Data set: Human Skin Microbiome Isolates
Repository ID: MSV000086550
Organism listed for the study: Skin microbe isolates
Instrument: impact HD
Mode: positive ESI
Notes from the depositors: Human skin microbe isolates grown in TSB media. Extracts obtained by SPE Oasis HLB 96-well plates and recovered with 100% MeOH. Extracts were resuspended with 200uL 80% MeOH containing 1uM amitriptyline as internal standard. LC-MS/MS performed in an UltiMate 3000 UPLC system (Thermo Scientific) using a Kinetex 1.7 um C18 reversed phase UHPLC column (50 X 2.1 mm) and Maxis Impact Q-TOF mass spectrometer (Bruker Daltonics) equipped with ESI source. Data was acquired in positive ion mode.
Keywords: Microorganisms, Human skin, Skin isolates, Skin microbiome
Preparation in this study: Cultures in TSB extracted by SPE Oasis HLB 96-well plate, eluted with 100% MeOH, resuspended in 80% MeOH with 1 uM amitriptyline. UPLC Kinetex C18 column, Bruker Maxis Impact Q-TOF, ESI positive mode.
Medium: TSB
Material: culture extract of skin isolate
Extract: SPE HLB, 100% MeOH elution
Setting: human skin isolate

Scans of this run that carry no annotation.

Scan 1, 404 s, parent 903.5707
127.011; I=14 / 162.054; I=57 / 523.462; I=12 / 575.499; I=100 / 576.500; I=14 / 739.458; I=11 / 901.555; I=65 / 903.570; I=999

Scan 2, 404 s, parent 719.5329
95.053; I=64 / 127.012; I=162 / 137.105; I=72 / 187.040; I=616 / 188.043; I=91 / 194.983; I=999 / 205.176; I=67 / 299.246; I=128 / 385.251; I=131 / 386.254; I=79 / 523.469; I=174 / 551.501; I=127 / 577.518; I=153 / 717.475; I=138

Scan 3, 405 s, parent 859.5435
859.544; I=999

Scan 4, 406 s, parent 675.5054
84.995; I=284 / 95.054; I=275 / 97.069; I=285 / 109.071; I=351 / 111.087; I=333 / 123.089; I=372 / 127.012; I=390 / 145.024; I=686 / 271.212; I=285 / 338.331; I=732 / 341.222; I=561 / 369.255; I=999 / 370.258; I=292 / 387.267; I=349

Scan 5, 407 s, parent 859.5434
859.543; I=999

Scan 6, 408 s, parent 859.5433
370.260; I=6 / 859.543; I=999

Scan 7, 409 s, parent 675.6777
84.995; I=290 / 95.053; I=306 / 97.070; I=276 / 108.999; I=314 / 109.072; I=411 / 123.089; I=402 / 127.011; I=474 / 137.106; I=322 / 145.024; I=999 / 338.332; I=836 / 341.222; I=517 / 355.240; I=379 / 369.254; I=942 / 387.267; I=387

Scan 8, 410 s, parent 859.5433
859.543; I=999

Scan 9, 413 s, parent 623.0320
289.931; I=63 / 331.944; I=113 / 351.951; I=83 / 393.963; I=238 / 413.971; I=161 / 415.966; I=139 / 455.984; I=189 / 457.978; I=69 / 475.990; I=225 / 477.984; I=358 / 540.004; I=999 / 541.006; I=97 / 558.014; I=335 / 623.031; I=919

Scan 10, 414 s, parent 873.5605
873.560; I=999

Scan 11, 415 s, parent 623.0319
289.931; I=76 / 331.944; I=133 / 351.951; I=85 / 393.964; I=217 / 413.970; I=136 / 415.966; I=145 / 455.983; I=195 / 457.981; I=68 / 475.990; I=208 / 477.985; I=406 / 540.004; I=999 / 541.008; I=92 / 558.015; I=322 / 623.032; I=960

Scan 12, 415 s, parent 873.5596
873.559; I=999

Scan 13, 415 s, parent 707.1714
223.045; I=67 / 284.994; I=56 / 286.995; I=27 / 299.053; I=45 / 301.050; I=39 / 355.060; I=100 / 356.061; I=87 / 357.060; I=81 / 359.017; I=49 / 373.092; I=32 / 431.080; I=28 / 537.487; I=105 / 538.490; I=36 / 707.171; I=999

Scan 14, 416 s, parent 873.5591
873.559; I=999

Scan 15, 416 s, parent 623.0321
289.930; I=73 / 331.944; I=132 / 351.952; I=82 / 393.964; I=209 / 413.971; I=158 / 415.967; I=146 / 455.983; I=204 / 457.978; I=63 / 475.990; I=242 / 477.986; I=354 / 540.004; I=999 / 541.007; I=82 / 558.015; I=317 / 623.032; I=833

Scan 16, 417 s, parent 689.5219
95.054; I=271 / 108.999; I=377 / 111.087; I=371 / 123.089; I=343 / 127.012; I=434 / 137.107; I=323 / 145.025; I=768 / 211.187; I=378 / 299.245; I=277 / 355.239; I=999 / 369.255; I=616 / 373.251; I=376 / 549.485; I=865 / 550.489; I=275

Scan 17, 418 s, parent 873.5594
873.560; I=999

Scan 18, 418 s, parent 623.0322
289.930; I=66 / 331.943; I=105 / 351.951; I=82 / 393.963; I=207 / 413.970; I=122 / 415.966; I=129 / 455.982; I=184 / 457.980; I=61 / 475.989; I=212 / 477.985; I=348 / 540.004; I=999 / 541.007; I=85 / 558.015; I=344 / 623.031; I=940

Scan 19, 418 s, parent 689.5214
84.995; I=229 / 95.054; I=214 / 109.072; I=274 / 111.088; I=179 / 123.089; I=211 / 127.011; I=287 / 137.107; I=253 / 145.025; I=551 / 211.187; I=463 / 355.238; I=600 / 369.256; I=574 / 373.252; I=234 / 549.486; I=999 / 550.491; I=384

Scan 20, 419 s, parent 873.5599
873.559; I=999

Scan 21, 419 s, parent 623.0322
289.931; I=62 / 331.944; I=114 / 351.952; I=87 / 393.964; I=227 / 413.970; I=130 / 415.966; I=150 / 455.981; I=194 / 457.978; I=73 / 475.990; I=246 / 477.986; I=373 / 540.005; I=999 / 541.006; I=84 / 558.015; I=302 / 623.032; I=871

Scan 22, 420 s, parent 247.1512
83.027; I=56 / 107.030; I=53 / 120.052; I=112 / 124.059; I=999 / 125.062; I=42 / 148.063; I=293 / 154.049; I=45 / 165.090; I=84 / 172.090; I=39

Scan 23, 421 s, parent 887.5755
369.254; I=6 / 370.261; I=7 / 383.217; I=6 / 738.505; I=5 / 885.555; I=15 / 887.575; I=999

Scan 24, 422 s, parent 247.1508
65.997; I=34 / 98.029; I=44 / 107.030; I=72 / 120.053; I=91 / 124.059; I=999 / 125.063; I=58 / 148.062; I=344 / 149.066; I=40 / 154.051; I=124 / 165.090; I=126 / 189.092; I=40

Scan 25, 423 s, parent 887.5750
887.576; I=999

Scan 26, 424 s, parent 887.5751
887.575; I=999

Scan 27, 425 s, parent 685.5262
81.000; I=120 / 95.053; I=130 / 108.999; I=151 / 109.073; I=119 / 123.090; I=113 / 127.012; I=191 / 183.044; I=104 / 207.191; I=105 / 299.245; I=936 / 300.249; I=194 / 327.243; I=172 / 369.255; I=999 / 370.256; I=302 / 549.486; I=176

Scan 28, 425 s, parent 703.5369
95.054; I=174 / 108.998; I=154 / 109.071; I=117 / 111.087; I=146 / 123.089; I=155 / 127.012; I=205 / 137.106; I=177 / 145.024; I=444 / 207.192; I=214 / 225.204; I=211 / 299.246; I=255 / 369.255; I=999 / 370.258; I=277 / 387.267; I=390

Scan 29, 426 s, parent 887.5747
369.254; I=6 / 887.575; I=999

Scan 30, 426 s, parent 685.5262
95.053; I=153 / 108.999; I=211 / 109.071; I=130 / 123.089; I=134 / 127.012; I=129 / 137.106; I=149 / 151.124; I=103 / 183.044; I=141 / 207.192; I=99 / 299.246; I=999 / 300.250; I=155 / 327.243; I=171 / 369.254; I=966 / 370.259; I=271

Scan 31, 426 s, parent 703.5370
95.054; I=134 / 108.999; I=142 / 109.071; I=134 / 123.089; I=136 / 127.011; I=189 / 137.106; I=163 / 145.025; I=384 / 151.124; I=106 / 207.192; I=150 / 225.204; I=211 / 299.246; I=216 / 369.255; I=999 / 370.259; I=256 / 387.267; I=311

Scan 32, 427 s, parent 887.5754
887.575; I=999

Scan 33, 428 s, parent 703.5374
84.995; I=134 / 95.054; I=134 / 108.998; I=170 / 109.072; I=132 / 123.089; I=126 / 127.012; I=215 / 137.106; I=149 / 145.025; I=406 / 207.192; I=149 / 225.204; I=264 / 299.246; I=257 / 369.256; I=999 / 370.259; I=279 / 387.266; I=340

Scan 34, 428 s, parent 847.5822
108.999; I=118 / 127.012; I=145 / 145.025; I=75 / 183.046; I=134 / 201.056; I=64 / 225.204; I=92 / 297.231; I=100 / 299.246; I=999 / 300.251; I=198 / 327.242; I=60 / 369.256; I=698 / 370.258; I=116 / 407.271; I=71 / 425.284; I=63

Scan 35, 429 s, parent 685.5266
80.998; I=110 / 95.054; I=244 / 108.998; I=217 / 109.071; I=152 / 127.011; I=183 / 137.108; I=137 / 151.125; I=137 / 207.193; I=136 / 299.247; I=956 / 300.250; I=172 / 327.241; I=156 / 369.255; I=999 / 370.259; I=253 / 549.485; I=171

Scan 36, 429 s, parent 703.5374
84.995; I=125 / 95.054; I=138 / 108.999; I=167 / 111.088; I=121 / 123.089; I=146 / 127.012; I=240 / 137.107; I=156 / 145.025; I=420 / 207.191; I=201 / 225.204; I=242 / 299.246; I=243 / 369.255; I=999 / 370.259; I=228 / 387.267; I=276

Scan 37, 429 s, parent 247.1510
107.030; I=72 / 120.052; I=41 / 124.059; I=999 / 125.063; I=75 / 148.062; I=254 / 154.049; I=52 / 165.090; I=131

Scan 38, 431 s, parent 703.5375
95.054; I=139 / 108.999; I=137 / 111.088; I=141 / 123.089; I=178 / 127.012; I=223 / 137.107; I=166 / 145.024; I=444 / 151.124; I=127 / 207.191; I=205 / 225.203; I=265 / 299.246; I=230 / 369.255; I=999 / 370.258; I=310 / 387.265; I=377

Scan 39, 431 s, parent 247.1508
98.030; I=41 / 107.030; I=120 / 120.053; I=53 / 124.059; I=999 / 125.064; I=47 / 148.062; I=167 / 149.063; I=43 / 154.049; I=86 / 165.092; I=67

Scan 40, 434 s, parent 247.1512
70.029; I=39 / 98.029; I=47 / 103.025; I=35 / 107.030; I=77 / 120.052; I=156 / 124.059; I=999 / 125.061; I=93 / 148.062; I=317 / 154.048; I=79 / 165.092; I=110

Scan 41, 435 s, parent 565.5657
281.281; I=175 / 282.266; I=999 / 283.270; I=199 / 284.281; I=79 / 299.295; I=232 / 300.296; I=52 / 309.314; I=129 / 310.299; I=962 / 311.302; I=243 / 312.305; I=41 / 327.326; I=176 / 328.331; I=65 / 565.564; I=43

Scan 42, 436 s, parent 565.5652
281.281; I=243 / 282.266; I=999 / 283.268; I=241 / 284.276; I=55 / 299.294; I=209 / 300.296; I=53 / 309.315; I=187 / 310.300; I=954 / 311.301; I=272 / 312.310; I=39 / 327.326; I=196 / 328.329; I=75 / 565.570; I=46

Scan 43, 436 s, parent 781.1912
223.046; I=63 / 284.995; I=78 / 299.051; I=119 / 300.050; I=55 / 301.048; I=58 / 355.061; I=209 / 356.063; I=136 / 357.057; I=142 / 359.018; I=66 / 360.019; I=56 / 361.018; I=70 / 373.088; I=61 / 431.076; I=47 / 781.190; I=999

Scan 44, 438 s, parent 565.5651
281.280; I=161 / 282.266; I=999 / 283.269; I=181 / 284.279; I=67 / 299.293; I=266 / 300.299; I=63 / 309.315; I=176 / 310.299; I=982 / 311.302; I=260 / 312.315; I=45 / 327.327; I=222 / 328.327; I=57 / 565.565; I=63

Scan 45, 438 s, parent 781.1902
223.044; I=76 / 225.026; I=70 / 281.041; I=100 / 284.996; I=124 / 299.050; I=140 / 300.052; I=115 / 301.047; I=72 / 355.059; I=208 / 356.061; I=132 / 357.058; I=188 / 359.019; I=87 / 361.019; I=93 / 430.077; I=73 / 781.193; I=999

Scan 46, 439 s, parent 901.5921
194.984; I=7 / 370.261; I=6 / 731.489; I=5 / 901.591; I=999

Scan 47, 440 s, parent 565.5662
281.281; I=180 / 282.266; I=847 / 283.269; I=232 / 284.277; I=62 / 299.293; I=204 / 300.298; I=40 / 309.314; I=134 / 310.300; I=999 / 311.301; I=260 / 312.304; I=49 / 327.327; I=179 / 565.558; I=33

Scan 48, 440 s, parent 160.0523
103.024; I=45 / 115.027; I=216 / 117.028; I=71 / 130.038; I=999 / 131.042; I=56 / 132.054; I=172 / 133.060; I=65 / 142.039; I=80 / 143.047; I=270 / 144.052; I=45 / 158.036; I=45 / 160.052; I=345

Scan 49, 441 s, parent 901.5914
194.982; I=12 / 207.193; I=8 / 738.497; I=9 / 901.591; I=999

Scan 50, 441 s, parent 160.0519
115.026; I=255 / 116.028; I=61 / 117.028; I=253 / 120.027; I=88 / 130.038; I=999 / 131.043; I=140 / 132.053; I=226 / 142.039; I=51 / 143.050; I=189 / 160.052; I=537

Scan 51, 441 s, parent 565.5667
281.279; I=165 / 282.265; I=999 / 283.269; I=259 / 284.281; I=45 / 299.292; I=187 / 300.295; I=72 / 309.317; I=150 / 310.298; I=935 / 311.301; I=215 / 312.316; I=63 / 327.324; I=143 / 328.332; I=57 / 565.566; I=56

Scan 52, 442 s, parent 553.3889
109.072; I=52 / 200.120; I=48 / 229.137; I=101 / 263.184; I=56 / 312.160; I=51 / 313.169; I=999 / 314.175; I=176 / 315.167; I=107 / 326.197; I=44 / 327.199; I=46 / 550.628; I=476 / 551.500; I=54 / 551.628; I=218 / 553.388; I=311

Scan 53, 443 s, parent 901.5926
123.014; I=10 / 194.983; I=29 / 565.445; I=16 / 731.494; I=12 / 739.543; I=9 / 901.591; I=999

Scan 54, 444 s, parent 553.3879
223.047; I=56 / 229.139; I=204 / 230.141; I=58 / 245.097; I=67 / 263.187; I=53 / 313.169; I=999 / 314.173; I=254 / 315.167; I=79 / 326.195; I=167 / 550.626; I=747 / 551.348; I=56 / 551.507; I=83 / 551.629; I=219 / 553.386; I=234

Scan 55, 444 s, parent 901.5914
125.102; I=12 / 194.982; I=29 / 565.445; I=19 / 731.489; I=13 / 738.507; I=12 / 901.590; I=999

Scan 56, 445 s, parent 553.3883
200.119; I=77 / 229.136; I=182 / 245.096; I=83 / 263.187; I=70 / 298.334; I=73 / 313.171; I=999 / 314.175; I=133 / 315.165; I=84 / 326.196; I=303 / 550.629; I=745 / 551.340; I=70 / 551.503; I=90 / 551.631; I=388 / 553.387; I=344

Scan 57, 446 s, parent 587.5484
310.301; I=19 / 437.189; I=25 / 558.026; I=20 / 587.548; I=999

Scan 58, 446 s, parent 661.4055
95.055; I=39 / 194.983; I=999 / 439.195; I=117 / 440.196; I=47 / 442.257; I=39 / 467.405; I=166 / 468.411; I=55 / 489.381; I=31 / 495.263; I=399 / 496.266; I=137 / 551.327; I=190 / 552.331; I=82 / 607.387; I=83 / 661.409; I=66

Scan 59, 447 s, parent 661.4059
95.055; I=58 / 176.972; I=51 / 194.984; I=999 / 195.986; I=52 / 383.136; I=41 / 439.200; I=110 / 467.405; I=278 / 468.409; I=91 / 495.262; I=344 / 496.262; I=84 / 551.330; I=159 / 552.328; I=51 / 607.387; I=66 / 661.402; I=80

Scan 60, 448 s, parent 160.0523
77.003; I=48 / 115.027; I=140 / 117.027; I=75 / 120.028; I=59 / 130.038; I=999 / 131.043; I=86 / 132.055; I=143 / 141.028; I=56 / 143.047; I=260 / 144.052; I=66 / 158.038; I=76 / 160.053; I=401

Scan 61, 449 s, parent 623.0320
289.931; I=63 / 331.944; I=104 / 351.952; I=91 / 393.964; I=244 / 413.970; I=145 / 415.966; I=142 / 455.982; I=210 / 457.980; I=63 / 475.990; I=215 / 477.985; I=390 / 540.004; I=999 / 541.008; I=104 / 558.015; I=327 / 623.031; I=875

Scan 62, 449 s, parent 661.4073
95.053; I=56 / 194.983; I=999 / 195.988; I=48 / 439.202; I=48 / 467.409; I=210 / 468.408; I=91 / 489.386; I=58 / 495.262; I=103 / 551.325; I=69 / 607.391; I=47

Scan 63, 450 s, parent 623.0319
289.930; I=70 / 331.944; I=124 / 351.951; I=76 / 393.963; I=246 / 413.972; I=152 / 415.967; I=135 / 455.982; I=197 / 457.979; I=51 / 475.989; I=213 / 477.985; I=372 / 540.004; I=999 / 541.007; I=110 / 558.016; I=310 / 623.032; I=796

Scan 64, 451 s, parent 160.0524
103.025; I=86 / 115.025; I=221 / 117.029; I=118 / 129.035; I=46 / 130.039; I=999 / 131.043; I=135 / 132.055; I=212 / 143.047; I=253 / 144.051; I=64 / 158.037; I=58 / 160.052; I=513

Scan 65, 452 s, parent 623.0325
289.931; I=95 / 331.943; I=138 / 351.951; I=97 / 393.963; I=245 / 413.971; I=149 / 415.965; I=159 / 455.982; I=215 / 457.978; I=87 / 475.990; I=231 / 477.986; I=417 / 540.004; I=999 / 541.008; I=96 / 558.015; I=321 / 623.032; I=845

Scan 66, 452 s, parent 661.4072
176.970; I=54 / 194.983; I=999 / 195.988; I=51 / 467.407; I=169 / 468.405; I=63 / 495.264; I=37 / 661.406; I=119

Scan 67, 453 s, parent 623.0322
289.930; I=69 / 331.944; I=141 / 351.950; I=96 / 393.964; I=197 / 413.971; I=162 / 415.966; I=126 / 455.982; I=191 / 457.981; I=61 / 475.989; I=222 / 477.985; I=352 / 540.004; I=999 / 541.007; I=74 / 558.016; I=329 / 623.032; I=786

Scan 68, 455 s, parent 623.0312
290.914; I=61 / 331.943; I=116 / 351.951; I=70 / 393.963; I=225 / 413.971; I=125 / 415.967; I=129 / 455.983; I=171 / 457.975; I=62 / 475.989; I=213 / 477.985; I=371 / 540.004; I=999 / 541.008; I=98 / 558.015; I=298 / 623.032; I=831

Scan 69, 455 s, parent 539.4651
83.052; I=98 / 123.090; I=98 / 225.207; I=107 / 256.248; I=300 / 257.251; I=137 / 282.265; I=202 / 283.252; I=127 / 284.282; I=141 / 299.289; I=108 / 311.282; I=197 / 341.258; I=999 / 342.261; I=310 / 537.251; I=137 / 537.487; I=95

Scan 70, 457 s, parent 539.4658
81.036; I=108 / 95.054; I=263 / 97.071; I=93 / 109.071; I=237 / 123.089; I=188 / 256.247; I=237 / 257.254; I=156 / 282.266; I=251 / 283.252; I=129 / 284.283; I=129 / 311.283; I=256 / 341.258; I=999 / 342.261; I=290 / 537.246; I=97

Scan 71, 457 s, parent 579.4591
282.262; I=45 / 299.247; I=101 / 309.121; I=42 / 577.231; I=52 / 579.458; I=999

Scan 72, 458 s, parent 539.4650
81.036; I=106 / 95.054; I=184 / 123.091; I=88 / 137.108; I=75 / 151.122; I=129 / 256.246; I=343 / 282.265; I=283 / 283.259; I=190 / 284.281; I=179 / 311.284; I=368 / 312.289; I=137 / 341.258; I=999 / 342.265; I=271 / 537.247; I=127

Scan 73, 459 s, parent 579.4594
121.037; I=50 / 281.198; I=107 / 299.244; I=107 / 437.176; I=51 / 448.176; I=57 / 557.500; I=70 / 576.309; I=63 / 576.418; I=48 / 577.221; I=80 / 577.393; I=75 / 579.459; I=999

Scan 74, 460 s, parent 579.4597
82.911; I=57 / 195.078; I=60 / 251.108; I=60 / 281.196; I=101 / 282.201; I=55 / 299.245; I=206 / 311.283; I=56 / 577.306; I=79 / 579.459; I=999

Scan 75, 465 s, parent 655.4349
147.055; I=42 / 169.111; I=51 / 194.983; I=86 / 244.113; I=79 / 417.237; I=48 / 443.285; I=75 / 445.268; I=328 / 446.273; I=119 / 460.289; I=804 / 461.296; I=328 / 462.298; I=102 / 467.409; I=124 / 468.419; I=42 / 655.434; I=999

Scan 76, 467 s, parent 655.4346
194.982; I=203 / 197.110; I=50 / 227.085; I=46 / 244.114; I=144 / 283.250; I=51 / 417.243; I=53 / 445.269; I=226 / 446.266; I=63 / 460.291; I=999 / 461.292; I=344 / 462.299; I=118 / 467.406; I=101 / 478.301; I=66 / 655.434; I=900

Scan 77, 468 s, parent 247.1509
83.028; I=39 / 107.031; I=88 / 124.060; I=999 / 125.060; I=35 / 148.063; I=196 / 154.049; I=40 / 165.091; I=105

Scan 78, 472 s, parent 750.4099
198.956; I=58 / 683.385; I=40 / 693.345; I=31 / 709.383; I=999 / 710.386; I=433 / 711.382; I=544 / 712.381; I=203

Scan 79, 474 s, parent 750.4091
198.956; I=36 / 683.387; I=33 / 709.382; I=999 / 710.387; I=522 / 711.381; I=479 / 712.382; I=188 / 713.379; I=42

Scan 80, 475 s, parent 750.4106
683.385; I=36 / 709.383; I=999 / 710.386; I=507 / 711.382; I=596 / 712.383; I=191

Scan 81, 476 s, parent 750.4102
709.383; I=999 / 710.387; I=531 / 711.383; I=596 / 712.384; I=218 / 713.389; I=55

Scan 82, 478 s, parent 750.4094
198.956; I=32 / 283.246; I=31 / 683.387; I=33 / 709.382; I=999 / 710.385; I=511 / 711.381; I=546 / 712.387; I=239 / 713.385; I=41

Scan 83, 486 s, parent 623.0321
125.963; I=61 / 331.945; I=136 / 351.952; I=92 / 393.964; I=253 / 413.970; I=162 / 415.967; I=129 / 455.980; I=180 / 457.977; I=72 / 475.991; I=264 / 477.985; I=386 / 540.003; I=999 / 541.006; I=79 / 558.016; I=339 / 623.031; I=857

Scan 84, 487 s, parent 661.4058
90.944; I=37 / 95.055; I=48 / 194.984; I=999 / 195.988; I=36 / 245.094; I=45 / 467.405; I=237 / 468.408; I=151 / 489.393; I=38 / 490.392; I=32 / 495.268; I=71 / 496.272; I=38 / 659.450; I=41 / 661.406; I=58

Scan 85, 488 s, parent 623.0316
289.929; I=68 / 331.945; I=145 / 351.949; I=105 / 393.965; I=236 / 413.969; I=137 / 415.966; I=143 / 455.985; I=219 / 457.977; I=67 / 475.991; I=248 / 477.986; I=368 / 540.004; I=999 / 541.008; I=122 / 558.016; I=313 / 623.032; I=801

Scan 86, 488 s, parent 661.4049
81.038; I=35 / 90.945; I=35 / 95.054; I=49 / 180.088; I=30 / 194.983; I=999 / 195.985; I=91 / 245.101; I=32 / 437.193; I=65 / 467.405; I=141 / 468.406; I=56 / 489.392; I=39 / 496.264; I=31 / 661.414; I=108

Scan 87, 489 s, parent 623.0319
289.928; I=83 / 290.914; I=78 / 331.943; I=180 / 351.952; I=114 / 393.963; I=262 / 413.969; I=202 / 415.966; I=126 / 455.985; I=189 / 475.991; I=251 / 477.985; I=458 / 540.005; I=999 / 541.007; I=103 / 558.014; I=356 / 623.033; I=730

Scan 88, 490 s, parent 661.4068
95.054; I=51 / 151.123; I=73 / 176.972; I=55 / 194.982; I=999 / 195.983; I=97 / 437.190; I=43 / 439.202; I=55 / 467.401; I=271 / 468.406; I=158 / 469.420; I=43 / 489.386; I=89 / 495.262; I=125 / 549.450; I=57 / 661.401; I=68

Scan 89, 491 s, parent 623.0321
287.936; I=68 / 289.928; I=73 / 331.944; I=157 / 351.953; I=102 / 393.963; I=238 / 413.972; I=113 / 415.969; I=140 / 455.982; I=207 / 475.993; I=190 / 477.986; I=362 / 540.004; I=999 / 541.006; I=116 / 558.015; I=320 / 623.031; I=755

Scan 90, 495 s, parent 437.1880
90.944; I=72 / 111.050; I=46 / 229.144; I=47 / 303.113; I=93 / 435.222; I=48 / 435.258; I=53 / 437.188; I=999

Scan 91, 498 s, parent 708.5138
439.202; I=149 / 440.202; I=104 / 495.263; I=960 / 496.268; I=397 / 537.487; I=58 / 551.327; I=999 / 552.333; I=296 / 553.329; I=91 / 607.390; I=888 / 608.390; I=417 / 609.389; I=57 / 663.455; I=611 / 664.457; I=366 / 665.461; I=90
